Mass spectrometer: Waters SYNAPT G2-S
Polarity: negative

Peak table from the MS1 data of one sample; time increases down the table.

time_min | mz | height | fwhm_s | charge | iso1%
9.94 | 452.757 | 2.1e2 | 40 | - | -
9.94 | 378.754 | 2.1e2 | 25 | - | -
9.94 | 706.724 | 2.0e2 | 33 | - | -
9.99 | 201.859 | 7.3e2 | 48 | - | -
9.99 | 145.924 | 6.8e2 | 92 | - | -
9.99 | 264.856 | 4.6e2 | 48 | - | -
9.99 | 646.772 | 4.5e2 | 20 | - | -
9.99 | 328.809 | 3.6e2 | 40 | - | -
9.99 | 824.720 | 3.5e2 | 40 | - | -
9.99 | 184.864 | 3.1e2 | 88 | - | -
9.99 | 406.851 | 3.1e2 | 23 | - | -
9.99 | 816.683 | 3.0e2 | 32 | - | -
9.99 | 606.871 | 2.6e2 | 40 | - | -
9.99 | 782.724 | 2.2e2 | 32 | - | -
9.99 | 263.960 | 2.1e2 | 53 | - | -
9.99 | 712.747 | 2.1e2 | 53 | - | -
9.99 | 804.721 | 1.9e2 | 40 | - | -
10.05 | 337.204 | 1.4e3 | 41 | - | -
10.05 | 630.787 | 4.7e2 | 28 | - | -
10.05 | 254.810 | 4.3e2 | 56 | - | -
10.05 | 238.814 | 4.0e2 | 65 | - | -
10.05 | 730.812 | 4.0e2 | 68 | - | -
10.05 | 284.841 | 3.9e2 | 40 | - | -
10.05 | 602.778 | 3.1e2 | 79 | - | -
10.05 | 746.701 | 2.9e2 | 45 | - | -
10.05 | 484.789 | 2.6e2 | 32 | - | -
10.05 | 796.712 | 2.5e2 | 48 | - | -
10.05 | 309.151 | 1.8e2 | 45 | - | -
10.05 | 747.794 | 1.7e2 | 35 | - | -
10.13 | 416.882 | 6.4e2 | 52 | - | -
10.13 | 202.859 | 3.1e2 | 68 | - | -
10.13 | 303.199 | 2.7e2 | 96 | - | -
10.19 | 101.934 | 1.1e3 | 132 | - | -
10.19 | 558.792 | 3.4e2 | 33 | - | -
10.19 | 390.786 | 2.5e2 | 44 | - | -
10.27 | 212.911 | 9.1e2 | 84 | - | -
10.27 | 458.864 | 5.4e2 | 76 | - | -
10.27 | 730.726 | 4.6e2 | 40 | - | -
10.27 | 656.883 | 4.4e2 | 88 | - | -
10.27 | 432.847 | 4.0e2 | 40 | - | -
10.27 | 684.750 | 2.8e2 | 20 | - | -
10.27 | 770.699 | 2.4e2 | 56 | - | -
10.27 | 275.884 | 2.3e2 | 31 | - | -
10.27 | 800.803 | 1.7e2 | 28 | - | -
10.27 | 173.082 | 1.5e2 | 20 | - | -
10.32 | 128.929 | 1.0e3 | 213 | - | -
10.32 | 312.835 | 6.2e2 | 60 | - | -
10.32 | 736.738 | 4.4e2 | 53 | - | -
10.32 | 134.062 | 4.2e2 | 91 | - | -
10.32 | 766.769 | 4.0e2 | 36 | - | -
10.32 | 830.657 | 3.3e2 | 76 | - | -
10.32 | 816.766 | 3.3e2 | 28 | - | -
10.32 | 307.825 | 2.6e2 | 25 | - | -
10.32 | 129.928 | 2.2e2 | 56 | - | -
10.32 | 644.761 | 2.0e2 | 43 | - | -
10.32 | 838.708 | 1.8e2 | 35 | - | -
10.32 | 783.749 | 1.4e2 | 36 | - | -
10.40 | 348.886 | 6.3e2 | 125 | - | -
10.40 | 369.173 | 5.2e2 | 15 | - | -
10.40 | 365.139 | 4.8e2 | 44 | - | -
10.40 | 236.961 | 3.6e2 | 101 | - | -
10.40 | 392.877 | 3.6e2 | 208 | - | -
10.40 | 596.838 | 3.2e2 | 76 | - | -
10.40 | 191.055 | 1.5e2 | 48 | - | -
10.46 | 333.134 | 1.0e3 | 33 | - | -
10.46 | 610.809 | 5.2e2 | 48 | - | -
10.46 | 500.847 | 5.1e2 | 45 | - | -
10.46 | 796.700 | 3.2e2 | 28 | - | -
10.46 | 132.899 | 2.1e2 | 43 | - | -
10.46 | 433.060 | 1.7e2 | 20 | - | -
10.46 | 546.828 | 1.6e2 | 23 | - | -
10.52 | 432.852 | 6.3e2 | 31 | - | -
10.52 | 484.859 | 4.8e2 | 28 | - | -
10.52 | 220.954 | 4.3e2 | 180 | - | -
10.52 | 794.713 | 4.0e2 | 71 | - | -
10.52 | 151.012 | 3.6e2 | 61 | - | -
10.52 | 778.729 | 2.7e2 | 43 | - | -
10.52 | 470.899 | 2.4e2 | 33 | - | -
10.52 | 668.755 | 2.3e2 | 72 | - | -
10.52 | 848.735 | 2.3e2 | 40 | - | -
10.52 | 256.904 | 2.0e2 | 41 | - | -
10.52 | 146.924 | 1.9e2 | 36 | - | -
10.52 | 492.812 | 1.5e2 | 36 | - | -
10.60 | 237.944 | 3.9e2 | 36 | - | -
10.60 | 626.792 | 2.9e2 | 44 | - | -
10.60 | 754.726 | 2.8e2 | 36 | - | -
10.60 | 606.871 | 2.6e2 | 25 | - | -
10.60 | 574.770 | 2.3e2 | 25 | - | -
10.60 | 546.837 | 1.7e2 | 36 | - | -
10.66 | 409.310 | 1.3e3 | 21 | - | -
10.66 | 374.820 | 3.5e2 | 48 | - | -
10.66 | 328.809 | 3.3e2 | 36 | - | -
10.66 | 842.783 | 2.7e2 | 56 | - | -
10.79 | 432.859 | 5.3e2 | 31 | - | -
10.79 | 142.928 | 4.4e2 | 43 | - | -
10.79 | 154.947 | 3.9e2 | 36 | - | -
10.79 | 179.056 | 2.8e2 | 71 | - | -
10.79 | 822.757 | 2.5e2 | 48 | - | -
10.79 | 311.200 | 1.7e2 | 25 | - | -
10.79 | 228.885 | 1.4e2 | 59 | - | -
